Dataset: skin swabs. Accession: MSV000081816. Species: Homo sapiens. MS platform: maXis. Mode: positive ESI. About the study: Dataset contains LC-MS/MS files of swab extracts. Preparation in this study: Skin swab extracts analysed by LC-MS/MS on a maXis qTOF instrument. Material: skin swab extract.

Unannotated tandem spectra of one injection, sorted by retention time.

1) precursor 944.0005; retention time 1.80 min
698.0579:999 855.0532:878 492.8923:810 812.8576:810 591.7204:770 506.7073:716 228.1166:688 662.9120:675 616.2072:581 616.8319:567

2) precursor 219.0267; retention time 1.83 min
219.0270:999 146.0786:175 181.9858:132 183.1090:129 213.9659:97 217.0267:71

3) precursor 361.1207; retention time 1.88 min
332.0885:999 334.0902:331 230.0782:283 328.1214:268 197.9046:239 256.0982:227 171.0257:224 229.1264:224 133.1113:212 201.0738:205

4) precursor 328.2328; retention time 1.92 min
283.1737:999 310.1622:330 195.0781:276 267.2254:238 175.0834:221 326.1805:216 277.0454:210 247.1164:203 133.0856:185 116.0664:152

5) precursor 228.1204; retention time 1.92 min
228.1180:999 85.1021:161 187.9240:125 89.0579:110 181.9518:107 209.1358:44

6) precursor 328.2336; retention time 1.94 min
328.2312:999 283.1720:704 247.1182:352 284.1769:170 133.0817:107 177.1035:90 134.0550:81 239.1235:80 225.1132:78 255.0457:75

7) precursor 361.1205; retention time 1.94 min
332.0932:999 361.1188:798 318.0747:349 201.0806:287 229.0692:252 334.0981:234 333.0977:230 303.1434:209 242.1104:194 289.0558:152

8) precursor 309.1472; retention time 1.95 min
217.0941:999 218.0999:176 173.1067:166 186.8737:134 129.1054:123 238.1727:110 105.0317:107 307.1077:92 307.1546:92 307.0719:87

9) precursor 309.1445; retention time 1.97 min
217.0963:999 173.1051:332 218.0971:299 204.1312:139 144.0811:132 173.0442:122 305.1879:91 173.1395:80 290.1965:78 155.0615:72

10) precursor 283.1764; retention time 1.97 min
89.0599:999 133.0828:689 197.0013:326 103.0723:280 264.1431:276 281.1660:253 281.1412:243 259.0432:216 195.1235:203 245.1512:173

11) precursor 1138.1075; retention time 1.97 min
217.0959:999 922.0087:337 219.1018:111 214.2588:50 878.3814:48 1028.0536:44 512.9161:44 1123.0238:44 922.1273:39 925.3558:38

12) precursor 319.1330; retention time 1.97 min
319.1354:999 303.1327:329 181.0999:174 244.1100:152 87.0443:147 299.2302:129 95.0669:119 264.1461:115 263.9785:106 217.1214:105

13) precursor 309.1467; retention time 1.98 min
217.0959:999 173.1036:218 218.1010:163 307.0914:58 145.0820:45 292.1760:44 229.1010:43 147.0740:40 144.0773:38 262.0436:35

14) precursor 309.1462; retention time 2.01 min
217.0949:999 173.1045:882 144.0764:630 150.0541:469 116.0707:450 227.8726:362 245.1261:310 268.3040:304 131.0673:275 143.0835:268

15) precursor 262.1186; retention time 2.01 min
188.0697:999 170.0986:695 115.0838:581 205.0928:482 217.1384:475 175.0941:444 170.0582:433 216.1124:311 225.0605:254 206.1381:235

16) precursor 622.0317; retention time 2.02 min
622.0292:999 331.9541:114 540.0068:103 477.9852:68 287.9547:67 151.0909:61 329.9577:59 229.9175:57 256.0859:53 249.0642:46

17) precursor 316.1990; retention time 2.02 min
297.1544:999 129.0625:381 297.2270:366 202.1090:362 150.0655:339 263.1664:336 288.1349:332 168.1386:321 201.1292:313 260.1575:294

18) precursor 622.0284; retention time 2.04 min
622.0242:999 540.0061:136 409.0832:69 349.1732:51 329.9561:50 568.6966:49 332.9645:49 411.9781:47 477.9991:47 413.9848:46

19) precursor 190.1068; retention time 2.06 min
144.1019:999 190.1044:836 118.0841:302 172.0900:298 145.1017:196 144.0723:142 158.9813:135 154.9782:129 167.9754:115 172.0310:94

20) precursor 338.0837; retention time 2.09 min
232.0498:999 269.0321:717 121.0275:534 253.0618:215 252.1946:183 320.1674:167 120.9996:160 322.1945:139 287.0462:136 122.0320:130

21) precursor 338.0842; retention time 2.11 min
269.0328:999 121.0280:844 287.0366:762 232.0502:391 331.1264:259 177.0656:257 175.1153:247 112.0864:236 119.0670:231 291.0278:231

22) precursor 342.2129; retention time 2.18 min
297.1538:999 342.2157:311 298.1627:152 279.1393:105 152.0642:94 95.0576:90 177.1064:76 175.0966:72 178.1095:71 232.0907:65

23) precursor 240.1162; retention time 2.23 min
165.0547:999 187.1204:222 158.0918:184 166.0587:81 135.0459:76 116.0692:51 165.0986:42 95.0604:30 172.0957:30 133.0976:28

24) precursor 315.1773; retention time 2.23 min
315.1818:999 102.0893:718 299.1406:339 133.0506:260 134.0923:236 187.1244:233 263.1507:227 123.1139:224 152.0684:191 165.0509:191

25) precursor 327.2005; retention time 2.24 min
327.2011:999 133.0851:699 177.1084:277 221.1348:189 239.1553:150 120.0824:105 311.1663:93 174.0966:87 85.1041:80 226.1747:69

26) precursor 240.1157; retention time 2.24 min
165.0537:999 187.1176:271 158.0935:166 166.0568:130 116.0720:110 232.1088:91 135.0526:77 152.0341:63 195.0812:55 143.1281:50

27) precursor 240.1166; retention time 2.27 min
165.0540:999 158.0903:262 187.1184:228 166.0561:137 170.0878:83 116.0673:66 114.0748:43 112.0926:41 110.0675:39 183.1388:39

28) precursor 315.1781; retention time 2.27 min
315.1757:999 187.1137:688 299.1568:283 269.1289:224 170.0892:198 263.1901:192 241.1251:176 308.1561:170 97.0991:153 299.1329:149

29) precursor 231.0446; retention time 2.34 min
231.0451:999 157.0580:57 121.0764:47 169.0523:41 111.0429:40 144.0774:38 214.0656:30 197.1090:28 114.0918:27 155.0327:27

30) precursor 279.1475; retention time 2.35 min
233.1008:999 158.1188:586 115.0816:579 118.0419:531 104.0305:361 120.0357:321 157.0303:306 137.0967:295 219.0963:251 183.0943:247

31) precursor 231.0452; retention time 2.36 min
231.0437:999 157.0486:61 175.1156:26 188.0183:23 185.0396:23 159.0557:20 170.0500:20 195.0649:20 186.1079:17

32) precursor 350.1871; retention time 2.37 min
348.1850:999 186.0389:812 350.1906:762 106.0642:700 343.6644:625 284.1249:568 170.0623:562 175.0563:506 280.1367:487 248.1505:481

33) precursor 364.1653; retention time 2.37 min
364.1633:999 305.1542:341 253.1188:197 88.0310:169 198.0971:113 362.2247:95 330.2008:84 265.1595:83 362.1732:81 332.1942:79

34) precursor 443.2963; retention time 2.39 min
398.2368:999 399.2374:447 248.1487:414 204.1234:291 160.0963:250 380.2262:217 435.4676:180 260.1324:150 336.2050:138 169.0824:134

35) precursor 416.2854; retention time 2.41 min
416.2846:999 371.2273:507 398.2354:183 177.1113:67 133.0861:52 372.2277:51 380.2275:45 399.2417:45 221.1408:42 302.1699:34

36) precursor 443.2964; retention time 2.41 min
398.2371:999 248.1515:559 428.2461:482 429.2603:426 190.1066:318 399.2486:233 221.1002:203 144.0630:188 239.1204:188 136.0800:184

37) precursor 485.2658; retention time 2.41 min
243.1344:999 197.1267:218 377.2069:164 232.1296:156 386.8652:155 326.1720:145 245.1884:142 237.1446:134 449.2143:134 339.1157:132

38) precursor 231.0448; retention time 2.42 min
231.0431:999 186.1194:152 191.9270:119 203.0598:108 184.1261:97 158.0776:95

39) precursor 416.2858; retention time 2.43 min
416.2845:999 371.2276:362 372.2296:93 133.0847:83 398.2351:61 177.1127:45 89.0573:32 103.0411:32 221.1334:25 373.1367:19

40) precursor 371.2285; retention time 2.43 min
371.2269:999 177.1118:265 133.0848:256 283.1839:89 340.2608:70 221.1355:52 134.0834:45 369.1418:41 245.1151:40 263.1490:39

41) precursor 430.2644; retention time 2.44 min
430.2681:999 385.2088:412 174.1126:260 412.2495:216 216.1391:168 412.2141:161 360.2017:153 261.9922:145 428.2484:140 350.2261:129

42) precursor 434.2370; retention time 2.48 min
434.2368:999 228.1188:385 120.0785:105 371.1829:93 328.1830:91 280.1587:88 423.2155:88 186.1226:84 270.1425:77 273.0729:67

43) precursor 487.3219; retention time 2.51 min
442.2646:999 443.2670:264 204.1245:261 292.1755:243 248.1514:240 336.2070:167 220.1512:94 293.1752:77 414.2820:72 424.2439:71

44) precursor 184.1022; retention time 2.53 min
175.1190:999 151.0376:472 135.0437:113 116.0687:106 176.1202:88 130.0966:63 152.0418:58 158.0899:45 141.9612:28 159.9645:28

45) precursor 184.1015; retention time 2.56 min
165.0548:999 175.1206:914 159.9663:326 166.0587:265 141.9557:207 137.0618:205 97.9699:192 105.0284:185 175.1509:173 130.0979:141

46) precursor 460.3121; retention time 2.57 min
460.3117:999 415.2525:352 416.2556:62 442.2642:50 133.0879:42 177.1133:20 165.0504:15 327.2019:13 443.2545:12 417.2588:12

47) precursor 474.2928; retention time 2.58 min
456.2769:999 218.1372:765 474.2892:679 306.1924:481 174.1115:325 457.2881:300 350.2196:284 262.1624:238 394.2419:221 430.2379:179

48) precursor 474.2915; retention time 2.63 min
474.2914:999 429.2355:189 129.0575:111 430.2463:108 133.0826:95 456.2639:81 271.1145:75 416.2591:72 104.0416:71 255.1420:64

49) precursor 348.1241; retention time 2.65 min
116.0698:999 245.1070:809 348.1201:614 247.1021:326 346.1846:186 160.0550:147 206.1388:136 246.0991:130 191.0881:108 166.1056:102

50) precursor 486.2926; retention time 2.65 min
486.2935:999 228.1173:982 292.1841:874 271.1161:737 372.7283:725 296.0185:571 380.2644:571 439.2491:537 338.2249:508 233.1593:485

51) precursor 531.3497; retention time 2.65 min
516.3040:999 486.2939:632 465.2419:450 515.9930:446 227.1462:434 334.1126:426 272.1334:419 517.6531:395 147.0510:391 233.0665:391

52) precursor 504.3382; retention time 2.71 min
504.3368:999 459.2795:232 133.0855:69 177.1124:65 486.2907:64 460.2920:43 134.0909:21 487.2922:20 89.0574:17 459.3462:16

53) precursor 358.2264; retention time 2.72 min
329.1972:999 358.2236:585 330.1983:378 331.1971:334 229.0938:272 286.1525:235 288.1573:133 226.1814:108 227.1903:98 247.0620:92

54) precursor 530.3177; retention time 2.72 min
530.3167:999 292.1732:756 336.2013:645 248.1468:254 380.2265:192 204.1203:159 502.3156:142 337.2035:100 293.1730:99 468.2812:75

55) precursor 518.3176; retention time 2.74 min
518.3198:999 473.2626:186 201.1271:107 188.0989:63 474.2607:61 173.1018:57 396.1839:52 482.2821:50 426.1891:48 448.2585:47

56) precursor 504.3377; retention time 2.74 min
504.3377:999 459.2832:586 415.2068:447 273.0960:436 487.2512:436 205.0973:424 159.0887:409 467.5113:394 240.1441:390 347.1833:383

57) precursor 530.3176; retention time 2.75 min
336.2043:999 205.1307:882 271.1307:882 476.2412:810 528.3143:810 485.3334:792 127.0409:783 248.1544:711 477.2285:702 423.1280:684

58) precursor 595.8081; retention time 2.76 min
248.1235:999 416.2132:905 595.8062:527 417.2169:487 133.0854:484 398.1963:390 593.3120:381 577.3394:372 375.2035:321 515.2667:318

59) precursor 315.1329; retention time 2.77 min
315.1309:999 170.0797:187 243.0842:122 139.0943:81 130.0668:72 158.0608:72 186.0599:71 255.1113:67 254.1110:63 313.1638:62

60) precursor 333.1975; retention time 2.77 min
223.1712:999 210.8881:887 104.0237:879 109.1047:810 177.0188:775 298.2021:732 102.0100:681 186.1164:672 316.2165:663 177.1683:560
